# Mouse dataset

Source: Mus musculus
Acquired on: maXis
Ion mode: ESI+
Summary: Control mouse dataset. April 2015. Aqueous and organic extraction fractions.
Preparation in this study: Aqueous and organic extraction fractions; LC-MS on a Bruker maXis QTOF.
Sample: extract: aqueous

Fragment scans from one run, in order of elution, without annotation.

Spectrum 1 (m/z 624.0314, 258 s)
# ++++ (> 50 %)
622.0289
# ++ (5–20 %)
540.0043
# + (≤ 5 %)
289.9413; 331.9543; 393.9695; 413.9775; 415.9740; 455.9855; 475.9947; 477.9879; 541.0097; 558.0154; 624.0299

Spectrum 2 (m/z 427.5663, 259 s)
# ++++ (> 50 %)
120.0804; 207.1106
# +++ (20–50 %)
129.1013; 162.0898; 215.1385; 226.1182; 244.1641
# ++ (5–20 %)
102.0533; 103.0528; 121.0832; 130.0846; 130.1047; 144.0806; 147.1161; 170.1173; 197.1266; 208.1140; 209.0934; 235.1104; 244.1288; 249.1224; 261.1602; 277.1148; 297.1519; 334.1421; 343.2019; 343.2415; 414.2349

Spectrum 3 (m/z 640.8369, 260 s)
# ++++ (> 50 %)
129.0997; 157.1336; 207.1130; 235.1084; 244.1650; 302.1564
# +++ (20–50 %)
110.0714; 120.0802; 153.1013; 171.1107; 183.1432; 185.1273; 205.0960; 216.0980; 254.1526; 255.1521; 256.1389; 272.1590; 297.1552; 303.1455; 325.1826; 376.1873; 413.1649; 414.2361; 423.1833; 480.2334; 493.7263; 567.2479

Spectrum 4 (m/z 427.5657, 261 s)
# ++++ (> 50 %)
120.0806; 207.1113
# +++ (20–50 %)
129.1025; 162.0922; 215.1383
# ++ (5–20 %)
129.0660; 141.0626; 144.0801; 147.1104; 184.1025; 208.1104; 211.1484; 213.1572; 226.1186; 235.1074; 244.1271; 244.1654; 246.1400; 249.1187; 255.1394; 285.1525; 296.1624; 298.1763; 313.2106; 315.1636; 371.1898; 402.7485; 416.2032

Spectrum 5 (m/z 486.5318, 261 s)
# ++++ (> 50 %)
120.0797; 129.1016; 240.1323
# +++ (20–50 %)
158.0920; 169.1335; 175.1185; 197.1263; 200.1351; 209.0916; 211.1448; 217.0921; 226.1169; 235.1095; 239.1458; 261.1586; 288.2018; 416.2971
# ++ (5–20 %)
101.0671; 110.0711; 136.0773; 144.0764; 222.1223; 243.1390; 268.1273; 272.1699; 311.2170; 372.1903; 398.2347

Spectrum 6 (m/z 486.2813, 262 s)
# ++++ (> 50 %)
120.0799; 129.1012
# +++ (20–50 %)
110.0717; 158.0945; 159.0948; 173.1276; 183.1452; 209.0885; 226.0862; 229.1480; 239.1500; 240.1362; 243.1431; 268.1330; 288.2027; 387.2011; 416.2964
# ++ (5–20 %)
112.0831; 121.0850; 169.1337; 198.1216; 217.1358; 219.1144; 226.1177; 261.1512; 270.1841; 301.1873; 399.2605

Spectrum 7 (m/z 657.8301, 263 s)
# ++++ (> 50 %)
201.1220
# +++ (20–50 %)
120.0791; 129.1015; 145.0954; 157.1324; 159.0892; 202.1247; 245.0729; 270.1022; 272.1596; 555.3678; 556.3605
# ++ (5–20 %)
147.1152; 155.0844; 183.1155; 183.1528; 185.1648; 197.1050; 197.1246; 202.0832; 229.1165; 242.1470; 254.1159; 256.0932; 341.2200; 355.2060; 533.1859; 538.3215

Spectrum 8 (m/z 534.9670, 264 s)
# ++++ (> 50 %)
129.1012; 227.1006
# +++ (20–50 %)
120.0796; 173.1293; 199.1065; 200.1374; 201.1220; 228.1352; 275.1700; 297.1537
# ++ (5–20 %)
110.0691; 147.0863; 157.1011; 158.0916; 183.1107; 186.1288; 199.1809; 229.1164; 232.1586; 254.1559; 314.1803; 341.2229; 342.1260; 342.1930; 355.1935; 374.1676; 459.2447; 460.2529

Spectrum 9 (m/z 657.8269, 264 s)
# ++++ (> 50 %)
129.1027; 201.1217; 229.1146
# +++ (20–50 %)
110.0734; 120.0807; 130.0827; 136.0756; 173.1273; 183.1492; 199.0729; 213.1551; 214.1534; 242.1517; 272.1648; 284.1553; 312.1565; 326.1696; 356.1974; 515.7618; 555.3542; 556.3625; 612.2459
# ++ (5–20 %)
127.0501; 244.1658; 245.1388; 252.1294; 330.1646; 391.1468

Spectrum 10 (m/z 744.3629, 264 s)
# ++++ (> 50 %)
283.1779; 529.2767
# +++ (20–50 %)
120.0801; 129.1016; 130.0807; 157.0976; 171.1154; 185.1230; 186.1242; 201.1156; 229.1510; 238.1533; 247.1089; 284.1217; 286.1320; 297.1806; 331.1268; 354.1866; 357.1658; 402.1600; 431.2294; 470.2232; 488.2633; 515.2505; 516.2590; 695.2230; 709.8454; 741.3754

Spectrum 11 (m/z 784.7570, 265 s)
# ++++ (> 50 %)
173.1277
# +++ (20–50 %)
110.0696; 120.0831; 129.1014; 135.0809; 145.0954; 155.0796; 169.0576; 169.0999; 169.1356; 189.0676; 200.1381; 201.1258; 229.1149; 282.1176; 300.1479; 301.1918; 328.1141; 345.1878; 380.1934; 382.2162; 394.1982; 453.2491; 539.3246; 550.2667; 660.6921; 714.3734; 781.3931

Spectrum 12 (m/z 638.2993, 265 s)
# ++++ (> 50 %)
120.0803
# +++ (20–50 %)
129.1015; 159.0908
# ++ (5–20 %)
121.0838; 130.0631; 130.0869; 132.0801; 136.0749; 147.1117; 160.0946; 170.0601; 191.1175; 195.1085; 203.1189; 217.0937; 235.1072; 240.1333; 251.1197; 256.0918; 258.1431; 260.1357; 263.1012; 276.1530; 298.1569; 315.1789; 407.1956; 554.2680; 610.2868
